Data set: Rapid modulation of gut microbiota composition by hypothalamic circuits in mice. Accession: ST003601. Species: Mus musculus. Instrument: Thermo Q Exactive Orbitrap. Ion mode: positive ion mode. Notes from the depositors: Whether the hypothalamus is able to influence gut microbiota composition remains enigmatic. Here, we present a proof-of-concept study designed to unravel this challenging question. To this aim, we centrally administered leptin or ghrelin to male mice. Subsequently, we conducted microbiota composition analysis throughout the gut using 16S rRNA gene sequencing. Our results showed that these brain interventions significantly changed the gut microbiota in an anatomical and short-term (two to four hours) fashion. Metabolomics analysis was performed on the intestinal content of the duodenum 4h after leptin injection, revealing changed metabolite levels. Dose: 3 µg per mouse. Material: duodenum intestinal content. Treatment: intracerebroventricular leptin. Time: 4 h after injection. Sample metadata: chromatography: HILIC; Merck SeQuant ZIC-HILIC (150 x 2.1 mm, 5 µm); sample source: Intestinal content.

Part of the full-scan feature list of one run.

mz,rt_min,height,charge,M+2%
186.007,20.53,7.6e4,-,-
313.960,20.53,6.7e4,-,-
140.001,20.53,6.0e4,-,-
207.989,20.53,6.0e4,-,-
222.055,20.53,5.9e4,-,-
241.961,20.53,5.3e4,-,-
213.018,20.53,5.2e4,-,-
126.091,20.53,3.7e4,-,-
339.904,20.53,3.3e4,-,-
129.139,20.59,3.6e5,1,-
102.034,20.59,1.4e5,-,-
139.018,20.59,8.4e4,-,-
312.943,20.59,8.4e4,-,-
323.931,20.59,3.5e4,-,-
72.081,20.64,2.8e5,-,-
62.060,20.64,2.6e5,-,-
66.034,20.64,2.1e5,-,-
220.934,20.64,7.6e4,-,-
89.079,20.64,5.6e4,-,-
74.060,20.70,7.3e5,-,-
91.095,20.70,9.4e4,-,-
237.924,20.70,4.6e4,-,-
203.009,20.70,4.5e4,-,-
224.971,20.70,3.6e4,-,-
81.065,20.70,3.4e4,-,-
226.033,20.70,3.3e4,-,-
200.023,20.70,3.2e4,-,-
122.547,20.75,1.0e5,-,-
152.107,20.75,4.2e4,-,-
227.954,20.75,3.4e4,-,-
103.123,20.75,3.1e4,-,-
134.063,20.80,6.1e4,-,-
183.945,20.80,3.3e4,-,-
95.063,20.80,3.2e4,-,-
141.139,20.86,4.8e4,-,-
102.091,20.91,2.9e5,-,-
76.039,20.96,6.4e5,-,-
82.053,20.96,4.9e4,-,-
132.077,21.23,3.5e5,-,-
258.110,21.23,5.8e4,-,-
88.076,21.34,1.1e6,-,-
115.070,21.34,7.5e5,-,-
150.058,21.34,6.2e5,-,-
79.990,21.34,5.2e5,-,-
104.071,21.34,4.4e5,-,-
84.057,21.34,3.5e5,-,-
122.084,21.34,2.9e5,-,-
62.060,21.34,2.3e5,-,-
83.080,21.34,1.3e5,-,-
83.040,21.34,1.1e5,-,-
130.159,21.39,1.3e6,-,-
83.058,21.39,3.8e5,-,-
110.060,21.39,1.2e5,-,-
141.113,21.44,4.9e5,-,-
114.062,21.44,1.4e5,-,-
137.046,21.50,6.2e5,-,-
96.057,21.50,3.2e4,-,-
60.045,21.71,1.7e5,-,-
135.003,21.71,7.1e4,-,-
72.081,21.77,1.3e6,1,-
88.076,21.77,1.1e6,-,-
94.053,21.77,3.6e5,-,-
61.040,21.77,2.8e5,-,-
114.062,21.77,1.4e5,-,-
110.060,21.77,1.1e5,-,-
175.954,21.77,8.3e4,-,-
172.152,21.77,4.8e4,-,-
111.092,21.77,3.3e4,-,-
95.064,21.77,3.2e4,-,-
104.107,21.82,2.0e5,-,-
66.034,21.82,2.0e5,-,-
111.089,21.82,8.1e4,-,-
114.033,21.82,4.7e4,-,-
174.085,21.82,3.9e4,-,-
62.060,21.87,2.7e5,-,-
72.081,21.93,1.0e6,-,-
102.091,22.09,3.0e5,-,-
136.062,22.09,2.2e5,-,-
82.048,22.25,5.5e5,1,-
76.039,22.41,4.7e5,-,-
94.053,22.41,3.6e5,-,-
83.081,22.41,9.1e4,-,-
114.034,22.41,3.9e4,-,-
144.982,22.52,1.5e6,-,-
137.046,22.52,6.2e5,-,-
82.048,22.52,5.7e5,-,-
79.990,22.52,5.2e5,-,-
150.058,22.52,4.2e5,-,-
84.057,22.52,3.6e5,-,-
104.071,22.52,3.6e5,-,-
136.062,22.52,2.1e5,-,-
141.958,22.52,8.2e4,-,-
114.099,22.52,4.3e4,-,-
144.138,22.52,3.8e4,-,-
195.005,22.52,3.5e4,-,-
182.985,22.57,1.4e6,-,-
88.076,22.57,1.1e6,-,-
197.001,22.57,5.3e5,-,-
102.091,22.57,2.9e5,1,-
168.123,22.57,2.0e5,-,-
209.946,22.57,1.9e5,-,-
201.991,22.57,9.7e4,-,-
154.990,22.57,7.1e4,-,-
223.961,22.57,4.3e4,-,-
155.974,22.57,4.1e4,-,-
236.907,22.57,3.3e4,-,-
180.990,22.63,1.0e5,-,-
108.057,22.68,3.8e4,-,-
61.029,22.74,1.3e5,-,-
104.071,22.79,3.1e5,-,-
102.091,22.79,2.5e5,-,-
82.053,22.79,4.5e4,-,-
198.004,22.79,3.6e4,-,-
114.063,22.84,9.6e4,-,-
84.057,22.95,3.6e5,-,-
79.990,23.00,4.8e5,-,-
116.071,23.06,7.2e5,-,-
227.925,23.06,4.3e4,-,-
144.982,23.11,1.3e6,-,-
88.076,23.11,1.1e6,-,-
74.060,23.16,6.8e5,-,-
102.091,23.16,2.8e5,-,-
61.040,23.16,2.7e5,-,-
132.003,23.16,3.8e4,-,-
79.990,23.22,5.1e5,-,-
104.071,23.22,3.6e5,1,-
192.944,23.22,2.7e5,-,-
110.060,23.22,1.2e5,-,-
208.918,23.22,1.0e5,-,-
277.922,23.22,6.7e4,-,-
250.903,23.22,6.0e4,-,-
181.899,23.22,4.1e4,-,-
172.133,23.22,4.0e4,-,-
243.941,23.22,3.7e4,-,-
81.026,23.22,3.7e4,-,-
116.071,23.27,7.4e5,-,-
293.895,23.27,4.2e4,-,-
165.925,23.32,1.1e5,-,-
82.053,23.38,5.1e4,-,-
114.062,23.48,1.2e5,-,-
141.113,23.54,5.0e5,-,-
76.039,23.54,4.2e5,-,-
137.046,23.59,5.8e5,-,-
104.107,23.59,4.3e5,1,-
94.053,23.59,3.4e5,-,-
104.071,23.59,3.0e5,-,-
204.123,23.59,3.1e4,-,-
238.907,23.64,4.0e4,-,-
226.012,23.70,4.0e5,1,36
102.091,23.70,2.7e5,-,-
75.092,23.70,2.3e5,-,-
211.946,23.70,7.6e4,-,-
174.957,23.70,5.1e4,-,-
182.022,23.70,4.4e4,-,-
140.996,23.70,4.0e4,-,-
184.985,23.75,1.1e6,1,40
199.001,23.75,4.5e5,1,42
76.039,23.75,3.9e5,-,-
83.063,23.75,2.9e5,-,-
201.976,23.75,2.6e5,-,-
181.014,23.75,1.8e5,-,-
141.983,23.75,1.6e5,-,-
243.002,23.75,1.3e5,-,-
215.984,23.75,8.4e4,-,-
131.533,23.75,4.8e4,-,-
244.997,23.75,4.4e4,-,-
88.076,23.81,1.1e6,-,-
139.988,23.81,4.0e5,-,-
203.971,23.81,1.1e5,-,-
183.010,23.81,7.5e4,-,-
188.978,23.81,6.3e4,-,-
111.020,23.81,5.7e4,-,-
217.979,23.81,4.1e4,-,-
96.057,23.81,3.4e4,-,-
143.958,23.86,4.8e4,-,-
252.973,23.86,3.3e4,-,-
83.040,23.91,1.2e5,-,-
72.081,24.07,1.9e5,-,-
79.990,24.13,4.4e5,-,-
81.047,24.13,9.0e4,-,-
142.123,24.13,7.8e4,-,-
114.062,24.24,8.7e4,-,-
82.048,24.29,5.3e5,-,-
82.053,24.40,4.3e4,-,-
137.046,24.45,5.5e5,-,-
81.025,24.45,4.2e4,-,-
114.034,24.45,3.8e4,-,-
94.053,24.51,3.5e5,-,-
66.034,24.56,2.0e5,-,-
88.076,24.61,1.0e6,-,-
137.046,24.61,5.6e5,-,-
141.113,24.61,4.2e5,-,-
60.081,24.61,1.9e5,1,-
83.071,24.61,3.4e4,-,-
79.990,24.67,5.1e5,-,-
79.029,24.67,4.8e5,-,-
102.091,24.67,2.5e5,-,-
72.081,24.67,2.0e5,-,-
60.045,24.67,1.6e5,-,-
83.040,24.67,1.3e5,-,-
110.060,24.67,9.5e4,-,-
81.042,24.67,9.2e4,-,-
76.039,24.72,3.6e5,-,-
83.080,24.77,7.9e4,-,-
195.993,24.77,4.7e4,-,-
96.057,24.77,4.1e4,-,-
88.076,24.83,9.8e5,-,-
66.034,24.83,2.0e5,-,-
136.062,24.83,2.0e5,-,-
225.207,24.83,1.1e5,1,-
95.063,24.83,3.9e4,-,-
108.057,24.88,3.4e4,-,-
130.159,24.93,1.2e6,-,-
82.053,24.93,5.4e4,-,-
83.081,24.99,1.3e5,-,-
94.053,25.15,4.0e5,-,-
136.062,25.15,2.1e5,-,-
60.045,25.15,1.8e5,-,-
82.048,25.20,6.3e5,-,-
72.081,25.20,1.9e5,-,-
83.040,25.20,1.2e5,-,-
81.043,25.20,1.1e5,-,-
267.962,25.20,5.1e4,-,-
88.076,25.25,8.7e5,-,-
83.058,25.25,3.5e5,-,-
82.053,25.25,5.4e4,-,-
227.925,25.25,3.6e4,-,-
226.936,25.41,6.7e4,-,-
74.060,25.47,4.4e5,-,-
76.039,25.47,3.9e5,-,-
114.062,25.47,9.5e4,-,-
218.981,25.47,4.2e4,-,-
130.159,25.52,1.1e6,-,-
83.040,25.52,1.3e5,-,-
96.057,25.52,4.6e4,-,-
76.039,25.68,3.6e5,-,-
83.081,25.68,1.6e5,-,-
80.948,25.68,1.4e5,-,-
95.063,25.68,4.5e4,-,-
81.041,25.68,4.0e4,-,-
137.046,25.74,6.0e5,-,-
79.990,25.74,5.0e5,-,-
94.053,25.74,4.9e5,-,-
74.060,25.74,4.1e5,-,-
67.042,25.74,3.9e5,-,-
96.064,25.74,3.8e5,-,-
104.071,25.74,3.0e5,-,-
88.039,25.74,2.9e5,-,-
61.040,25.74,2.5e5,-,-
114.070,25.74,1.1e5,1,-
110.060,25.74,7.9e4,-,-
250.972,25.74,4.1e4,-,-
115.070,25.79,6.7e5,-,-
79.029,25.79,6.0e5,-,-
84.057,25.79,4.6e5,-,-
277.922,25.79,1.0e5,-,-
114.063,25.79,8.0e4,-,-
183.989,25.79,7.8e4,-,-
240.943,25.79,6.2e4,-,-
103.955,25.79,6.2e4,-,-
83.081,25.84,1.4e5,-,-
84.057,25.95,4.1e5,-,-
83.058,25.95,4.0e5,-,-
74.060,25.95,3.5e5,-,-
76.039,25.95,3.5e5,-,-
81.043,25.95,1.3e5,-,-
82.053,25.95,6.4e4,-,-
130.159,26.11,8.0e5,-,-
60.081,26.11,1.7e5,1,-
83.040,26.11,1.5e5,-,-
83.080,26.17,9.4e4,-,-
94.053,26.22,4.8e5,-,-
96.064,26.22,4.0e5,-,-
233.971,26.22,3.4e4,-,-
130.159,26.27,8.9e5,-,-
115.069,26.27,6.5e5,-,-
137.046,26.27,6.3e5,-,-
108.068,26.27,5.2e5,-,-
141.113,26.27,4.2e5,-,-
72.081,26.27,1.9e5,-,-
165.925,26.27,1.8e5,-,-
208.918,26.27,1.7e5,-,-
81.025,26.27,6.1e4,-,-
114.034,26.27,4.5e4,-,-
171.993,26.27,3.4e4,-,-
116.071,26.33,7.4e5,-,-
66.034,26.33,2.3e5,-,-
293.895,26.33,7.0e4,-,-
250.903,26.33,6.8e4,-,-
96.057,26.33,5.2e4,-,-
110.060,26.33,5.2e4,-,-
96.064,26.38,4.0e5,-,-
83.081,26.43,1.7e5,-,-
81.064,26.43,5.4e4,-,-
74.096,26.54,1.5e6,-,-
108.068,26.59,5.7e5,-,-
94.053,26.59,5.3e5,-,-
123.941,26.59,4.3e5,-,-
192.944,26.59,4.0e5,-,-
104.071,26.59,3.2e5,-,-
61.040,26.59,2.7e5,-,-
62.060,26.59,2.2e5,-,-
114.062,26.59,9.8e4,-,-
82.053,26.59,8.9e4,-,-
266.877,26.59,5.4e4,-,-
282.279,26.59,4.4e4,-,-
134.045,26.59,3.2e4,-,-
84.057,26.65,5.1e5,-,-
181.899,26.65,5.8e4,-,-
125.939,26.65,3.7e4,-,-
83.080,26.81,1.9e5,-,-
74.096,26.86,1.5e6,-,-
116.071,26.86,8.7e5,-,-
148.993,26.86,7.0e5,-,-
88.076,26.86,5.8e5,-,-
108.068,26.86,5.2e5,-,-
79.990,26.86,4.8e5,-,-
94.053,26.86,4.7e5,-,-
67.042,26.86,4.6e5,-,-
74.060,26.86,2.8e5,-,-
66.034,26.86,2.7e5,-,-
72.081,26.86,1.7e5,-,-
114.070,26.86,9.5e4,-,-
138.995,26.86,9.1e4,-,-
223.884,26.86,3.7e4,-,-
107.967,26.91,1.5e6,-,-
137.046,26.91,6.8e5,-,-
76.039,26.91,3.7e5,-,-
167.922,26.97,5.9e4,-,-
114.034,26.97,3.9e4,-,-
114.099,26.97,3.5e4,-,-
130.086,27.02,1.0e6,-,-
96.064,27.02,4.3e5,-,-
74.060,27.02,2.8e5,-,-
191.962,27.02,4.1e4,-,-
62.060,27.07,2.5e5,-,-
106.046,27.07,1.3e5,-,-
199.917,27.07,5.4e4,-,-
83.039,27.13,1.4e5,-,-
88.076,27.18,4.9e5,-,-
83.081,27.23,2.1e5,-,-
95.064,27.23,5.9e4,-,-
83.068,27.23,5.8e4,-,-
116.071,27.34,8.4e5,-,-
108.068,27.34,5.6e5,-,-
94.053,27.34,4.8e5,-,-
67.042,27.34,4.0e5,-,-
83.080,27.34,1.6e5,-,-
81.042,27.34,1.3e5,-,-
257.934,27.34,5.0e4,-,-
114.098,27.34,3.5e4,-,-
104.071,27.39,3.3e5,-,-
114.062,27.39,9.9e4,-,-
88.076,27.45,4.6e5,-,-
96.064,27.45,4.2e5,-,-
72.081,27.45,1.7e5,-,-
84.081,27.61,9.7e5,-,-
116.071,27.66,9.1e5,-,-
67.042,27.66,4.3e5,-,-
79.990,27.66,3.9e5,-,-
83.040,27.66,2.2e5,-,-
83.081,27.66,1.9e5,-,-
82.053,27.66,7.6e4,-,-
114.071,27.66,7.2e4,-,-
84.044,27.71,3.2e4,-,-
114.034,27.77,3.3e4,-,-
307.802,27.77,3.2e4,-,-
83.080,27.82,2.0e5,-,-
76.039,27.87,4.6e5,-,-
74.096,27.93,1.0e6,-,-
116.071,27.93,9.9e5,-,-
60.045,27.93,4.9e5,-,-
104.071,27.93,3.1e5,-,-
72.081,27.93,1.8e5,-,-
114.062,27.93,9.5e4,-,-
96.057,27.93,6.9e4,-,-
103.955,27.93,5.6e4,-,-
108.057,27.93,4.0e4,-,-
232.988,27.93,3.4e4,-,-
107.967,27.98,1.1e6,-,-
108.068,27.98,6.4e5,-,-
94.053,27.98,5.1e5,-,-
88.076,27.98,4.7e5,-,-
67.042,27.98,4.2e5,-,-
199.975,27.98,3.1e5,-,-
141.113,27.98,3.0e5,-,-
241.002,27.98,1.8e5,-,-
82.053,27.98,8.2e4,-,-
130.050,27.98,6.6e4,-,-
318.886,27.98,3.3e4,-,-
84.044,28.03,4.5e4,-,-
80.033,28.09,3.3e4,-,-
224.011,28.14,1.9e5,-,-
83.054,28.14,8.8e4,-,-
249.844,28.14,5.1e4,-,-
61.040,28.19,3.3e5,-,-
83.053,28.19,8.1e4,-,-
83.058,28.25,7.1e5,-,-
83.080,28.25,3.0e5,-,-
83.065,28.25,1.2e5,-,-
